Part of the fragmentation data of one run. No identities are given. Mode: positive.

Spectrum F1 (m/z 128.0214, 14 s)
105.006	100
86.995	83
84.084	48
123.017	35
82.017	28
128.019	20
100.027	16
124.997	12
96.993	10
118.035	8
88.991	6
93.050	4

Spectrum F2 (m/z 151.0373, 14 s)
105.005	100
128.023	76
123.016	74
86.995	73
118.037	49
100.025	42
82.018	40
146.027	25
110.014	18
88.992	17
124.017	14
122.017	13
106.008	12
83.010	10
97.993	8

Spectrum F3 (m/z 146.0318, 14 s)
84.083	100
130.090	26
84.045	14
123.016	10
130.048	7
118.032	6
105.072	6
79.000	5
102.026	5
132.077	3

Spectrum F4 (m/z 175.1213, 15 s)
175.120	100
130.101	50
116.072	44
129.024	12
132.104	12
130.068	9
138.965	9
120.033	8
117.923	5

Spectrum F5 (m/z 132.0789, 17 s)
90.057	100
132.079	79
87.057	15
87.081	8
114.068	7
91.061	2
115.051	2

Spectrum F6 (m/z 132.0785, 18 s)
90.057	100
132.078	75
87.058	16
87.081	11
114.068	8

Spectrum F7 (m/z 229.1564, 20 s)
229.156	100
142.088	61
96.084	12
98.063	4
114.056	4
143.093	4
124.079	4
116.073	3
114.092	3
184.001	2
96.922	1
194.107	1

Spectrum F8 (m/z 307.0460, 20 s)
307.047	100
185.962	26
175.000	23
104.112	21
175.122	19
84.046	17
130.098	15
116.083	13
170.039	13
174.898	13
132.074	12
158.922	11
84.086	10
196.999	10
118.040	9
174.039	9
142.049	9
202.025	9
286.961	9
166.004	9
214.925	8
242.966	8
130.057	8
157.978	8
176.039	8
287.102	8
162.122	8
288.931	7

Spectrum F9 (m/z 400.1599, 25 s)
132.079	100
137.048	82
90.057	49
136.065	17
119.036	8
87.058	6
133.083	5
138.050	4
86.100	4
115.053	3
148.006	3
114.067	3
136.103	3
116.070	2
240.011	2
148.063	2
113.002	2
167.002	2

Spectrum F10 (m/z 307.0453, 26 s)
84.047	100
76.023	81
136.077	21
142.035	21
307.048	16
80.053	13
116.016	12
236.940	12
162.023	11
123.054	10
179.054	10
233.057	10
86.992	9
165.060	9
119.051	8
138.161	7
174.989	6
163.052	6
77.043	6
79.057	6
226.015	6
103.057	6
88.024	6
98.993	5
120.053	5
149.035	5
162.899	5
181.044	5

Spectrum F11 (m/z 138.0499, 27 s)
110.037	100
119.037	71
94.042	40
138.051	25
82.042	25
92.026	9
120.040	6
120.021	5
83.047	2
95.045	2
112.051	2
111.038	2

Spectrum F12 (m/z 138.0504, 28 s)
110.037	100
119.037	58
94.042	30
82.042	24
138.051	16
92.026	4
111.040	4
83.026	4
120.038	3
120.020	2

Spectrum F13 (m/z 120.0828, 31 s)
120.084	100
103.055	78
105.049	56
91.056	25
95.050	24
80.052	23
93.074	14
102.058	12
118.074	11
96.038	7
95.021	3

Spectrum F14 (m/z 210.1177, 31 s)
86.099	100
87.101	11
132.104	11
124.092	10
146.061	8
122.074	7
133.109	7
80.028	7
81.039	7
166.123	7
120.043	7
180.980	7
129.101	6
94.044	6
121.010	6
132.078	5
195.075	5
91.058	5
94.068	5
137.049	4
151.114	4
90.056	4
123.077	4
138.108	3
122.870	3

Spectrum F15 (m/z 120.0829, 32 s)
103.056	100
120.082	77
105.047	22
91.056	15
93.072	9
118.065	6
95.053	6
80.052	6
77.040	5
103.012	4
92.025	3
116.002	3
92.050	2
104.061	2

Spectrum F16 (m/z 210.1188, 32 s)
86.098	100
132.104	47
81.047	13
91.058	10
132.078	8
120.040	8
87.094	7
156.980	7
136.076	7
192.875	6
192.068	6
118.069	6
165.116	6
95.051	6
84.084	5
131.019	5
139.100	5
174.986	5
111.046	5
88.902	5
105.034	5
117.072	5
163.036	5
142.032	4
132.045	4
193.093	4
146.063	3

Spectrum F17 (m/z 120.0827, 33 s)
103.056	100
120.083	91
105.048	42
91.056	16
93.075	14
95.053	10
78.035	6
77.041	4
97.054	4
92.025	2

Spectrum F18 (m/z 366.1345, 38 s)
137.048	100
86.993	11
152.057	11
119.037	11
84.047	10
366.137	9
220.064	8
89.009	7
117.040	7
208.980	6
116.019	6
88.023	6
110.039	5
79.059	5
262.069	4
217.067	4
144.016	4
291.098	4
152.040	4
76.025	4
172.956	3
84.086	3
272.947	3
113.036	3
134.052	3
114.038	3
126.027	3
130.056	3

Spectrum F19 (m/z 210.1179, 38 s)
86.098	100
132.106	36
146.062	15
136.079	14
109.965	10
104.050	9
125.075	9
91.054	8
191.115	7
169.098	6
121.974	4

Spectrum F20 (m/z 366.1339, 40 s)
137.047	100
220.065	14
84.046	12
130.053	9
217.064	6
117.038	5
112.040	4
125.019	4
202.053	4
192.982	4
76.023	3
110.036	3
237.092	3
252.943	3
89.007	3
136.063	3
99.032	3
153.072	3
152.061	3
181.034	3
262.078	3
162.031	3
218.073	3
227.969	3
91.027	3
85.039	2
126.039	2
129.073	2

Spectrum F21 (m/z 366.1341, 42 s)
137.048	100
84.047	33
220.065	16
117.039	13
116.019	13
138.050	12
99.030	9
262.067	8
88.024	8
110.036	8
192.986	6
89.007	6
130.051	6
126.023	5
82.072	4
140.985	4
125.021	4
217.062	4
245.090	4
134.065	3
119.039	3
135.037	3
193.211	3
216.986	3
290.085	3
157.037	3
228.069	3
270.996	3

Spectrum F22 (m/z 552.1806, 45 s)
152.059	100
153.041	13
137.048	10
110.036	5
135.031	4
153.065	4
211.018	4
311.033	3
134.047	2
229.024	2
284.099	2

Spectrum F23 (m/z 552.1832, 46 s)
152.059	100
153.060	18
137.046	16
284.101	6
135.032	6
109.051	4
193.004	4
113.068	4
128.053	4
197.043	3
229.023	3
331.077	3
305.017	3
290.968	3
152.114	3
322.123	2
140.064	2
211.024	2
206.097	2
138.049	2
253.025	2
192.985	2
329.054	2

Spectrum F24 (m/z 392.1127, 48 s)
137.047	100
76.023	50
245.062	23
84.046	23
116.020	20
142.037	18
130.054	15
162.025	14
127.091	13
144.015	13
291.083	12
254.048	10
86.007	10
100.117	10
121.037	10
235.099	9
233.076	9
334.135	9
149.027	9
138.050	8
159.032	8
86.991	8
178.083	8
195.028	8
239.009	8
95.050	8
172.953	8
263.046	8

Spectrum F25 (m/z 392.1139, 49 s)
137.049	100
84.046	35
162.025	26
149.026	17
85.031	13
88.020	10
245.065	9
153.014	9
153.103	9
86.993	8
130.054	8
81.056	8
309.092	8
179.049	7
232.915	7
97.012	7
351.171	7
337.893	7
115.022	7
147.001	6
192.012	6
127.055	6
160.050	6
198.088	6
103.055	6
137.012	6
144.015	5
150.027	5

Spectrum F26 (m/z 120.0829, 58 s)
103.057	100
120.082	76
105.047	23
91.056	21
95.052	10
93.072	10
77.041	6
104.060	6
92.062	4
77.076	2

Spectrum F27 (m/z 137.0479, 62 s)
137.047	100
94.041	22
119.035	20
89.945	15
79.024	14
82.074	13
110.036	11
83.028	8
82.040	7
109.070	7

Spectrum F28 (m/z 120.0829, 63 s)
103.056	100
120.083	81
91.056	20
95.051	9
105.046	8
118.067	6
79.056	3
80.052	3
77.040	3
102.092	2
94.075	2

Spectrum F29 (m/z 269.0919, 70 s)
137.048	100
136.061	12
138.043	11
173.207	10
168.085	8
96.092	7
172.006	7
135.095	7
79.057	7
82.040	7
84.960	6
100.993	6
119.036	6
169.986	6
205.015	6
123.046	5
154.943	5
152.128	4
215.049	4
150.092	4
246.909	3
80.051	2

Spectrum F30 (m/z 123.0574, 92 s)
123.058	100
80.052	56
96.045	19
78.037	7
81.055	5
78.998	3
79.013	2
105.046	2
79.055	2
106.030	2

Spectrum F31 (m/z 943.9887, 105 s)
943.991	100
178.019	18
130.090	17
153.066	16
266.084	16
313.020	16
429.857	15
159.034	14
424.792	14
662.859	13
651.759	12
815.935	12
332.896	12
675.962	11
927.071	11
529.789	11
760.834	11
579.948	10
599.960	10
313.087	10
629.836	10
512.817	9
677.959	9
470.328	8
578.773	8
837.767	8
175.049	7
787.631	7

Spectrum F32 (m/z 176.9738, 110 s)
130.066	100
91.056	18
98.978	13
149.016	13
89.944	13
74.977	11
107.999	11
116.925	10
153.012	10
84.961	9
141.092	9
105.006	8
159.061	8
83.088	8
148.982	7
167.021	7
102.969	7
146.006	6
90.947	5
161.005	5
158.002	5
117.934	5
125.964	4
158.058	3

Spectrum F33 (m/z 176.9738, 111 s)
130.067	100
158.064	37
131.070	33
97.010	31
108.963	24
106.994	21
84.962	16
167.028	13
168.032	13
151.019	12
91.055	12
125.962	11
85.973	10
148.996	10
123.015	9
136.937	8
83.047	7
89.940	7
126.996	7
150.008	7
153.015	6
161.001	5

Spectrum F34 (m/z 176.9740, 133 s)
130.067	100
158.062	59
91.057	40
135.009	17
159.065	13
91.011	12
159.002	12
93.022	11
97.067	11
108.966	10
131.004	10
131.063	10
106.064	10
153.016	9
89.945	8
176.975	8
110.074	8
119.048	8
148.987	8
158.972	8
161.073	7
103.054	7
154.941	7
84.965	6
152.160	6
79.058	6
114.947	6
125.084	5

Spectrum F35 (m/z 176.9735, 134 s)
130.067	100
158.062	30
91.058	26
131.071	22
150.033	8
97.008	6
119.052	6
136.007	6
115.968	6
105.046	6
112.013	5
125.020	5
147.046	5
84.084	5
117.070	5
163.975	5
93.059	5
127.053	5
158.965	5
132.097	4
149.026	4
121.966	3
170.067	2

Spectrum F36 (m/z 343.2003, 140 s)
120.083	100
110.073	68
86.099	47
129.103	32
210.117	25
231.100	25
84.047	24
185.100	23
78.036	21
152.092	21
227.070	21
124.106	21
102.061	20
81.071	19
116.076	19
187.114	18
277.133	18
117.000	17
170.143	17
209.122	17
244.127	16
251.152	16
107.048	15
171.115	15
305.147	15
311.179	15
340.060	15
108.045	15

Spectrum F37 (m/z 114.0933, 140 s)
114.094	100
96.081	44
79.058	10
90.950	6

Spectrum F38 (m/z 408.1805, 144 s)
184.077	100
86.099	82
125.002	61
408.178	30
84.048	30
98.988	29
104.111	28
84.083	26
91.058	20
85.050	19
130.052	15
120.080	13
126.004	12
116.994	12
131.053	11
213.100	11
76.022	11
87.100	11
129.108	10
130.080	9
97.055	9
105.072	9
281.087	9
364.218	9
158.072	8
209.100	8
269.136	8
97.026	8

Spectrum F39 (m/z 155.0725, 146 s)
81.036	100
95.051	30
128.109	12
81.167	5

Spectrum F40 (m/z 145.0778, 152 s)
145.080	100
128.052	44
118.071	17
105.048	10
129.068	9
129.044	4

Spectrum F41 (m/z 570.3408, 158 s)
184.075	100
86.099	50
104.109	34
125.002	34
570.338	15
568.322	9
98.985	8
185.078	7
552.330	5
79.058	5
412.213	4
81.073	4
87.102	3
119.089	3
143.011	2
120.087	2
452.247	2
85.031	2
133.102	2

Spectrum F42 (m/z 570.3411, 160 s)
184.076	100
125.002	34
104.110	33
86.099	28
570.347	9
568.324	8
185.079	6
552.328	5
79.055	4
143.015	4
105.070	4
109.068	3
81.074	3
412.214	3
93.071	3
85.066	3
133.067	2
169.104	2
186.081	2
554.334	2
116.994	2
111.032	2
233.065	2
84.085	2
105.048	2
145.064	2
211.079	2

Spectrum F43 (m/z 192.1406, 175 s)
119.053	100
192.140	37
91.056	28
109.066	6
120.056	4
145.062	2
92.058	2

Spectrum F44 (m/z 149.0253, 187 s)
149.025	100
121.039	56
111.048	13
93.037	6
113.049	6

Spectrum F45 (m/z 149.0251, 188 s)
149.025	100
121.034	59
108.991	15
91.058	14
123.085	11
84.047	10
122.029	9
116.968	8

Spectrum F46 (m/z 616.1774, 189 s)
498.150	100
557.164	64
616.177	61
497.143	37
499.153	29
558.167	27
483.128	13
496.153	8
484.130	7
555.170	6
614.180	5
500.154	5
559.168	4
482.122	4
495.146	3
469.111	2
556.168	2
468.101	2
485.138	2

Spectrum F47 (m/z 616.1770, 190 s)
498.150	100
616.177	67
557.163	67
497.143	38
499.154	32
558.167	27
483.127	14
496.152	6
555.167	6
484.134	5
500.154	5
614.178	5
559.168	4
482.119	3
495.145	3
556.172	2
468.101	2

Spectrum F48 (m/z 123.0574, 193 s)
123.058	100
80.053	61
78.038	23
96.048	22
81.072	10
105.051	6
81.036	4
106.025	4

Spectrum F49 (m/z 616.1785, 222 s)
557.166	100
498.151	95
616.177	80
497.143	51
184.075	33
558.168	30
499.156	30
483.127	19
484.126	13
559.178	12
496.139	9
125.003	9
500.158	9
471.130	8
86.098	8
555.170	7
614.180	6
485.130	5
196.101	5
468.115	4
178.090	4
133.099	4
572.146	3
470.090	3
81.071	3
497.088	3
176.110	3
482.121	3

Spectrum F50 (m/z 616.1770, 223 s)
498.150	100
557.166	60
616.176	56
497.144	49
499.153	31
558.170	24
184.075	15
483.127	11
86.099	10
125.003	8
496.151	7
559.171	6
614.178	6
484.136	6
495.140	5
470.119	5
555.167	5
482.118	4
469.112	4
500.142	3
104.110	2
119.085	2
481.132	2

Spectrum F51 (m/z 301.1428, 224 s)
301.145	100
79.054	14
127.011	14
172.951	14
217.164	13
103.966	12
135.972	11
230.969	11
168.961	11
200.943	10
244.115	10
86.101	10
257.023	10
128.052	10
115.049	9
190.965	9
225.075	9
200.994	9
211.111	9
119.086	8
204.029	8
259.204	8
131.005	8
218.960	4

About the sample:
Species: Mus musculus
MS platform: maXis
Study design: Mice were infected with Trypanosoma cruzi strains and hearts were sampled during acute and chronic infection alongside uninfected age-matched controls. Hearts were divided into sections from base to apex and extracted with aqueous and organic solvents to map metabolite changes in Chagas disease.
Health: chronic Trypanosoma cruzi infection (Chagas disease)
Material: heart tissue
Title: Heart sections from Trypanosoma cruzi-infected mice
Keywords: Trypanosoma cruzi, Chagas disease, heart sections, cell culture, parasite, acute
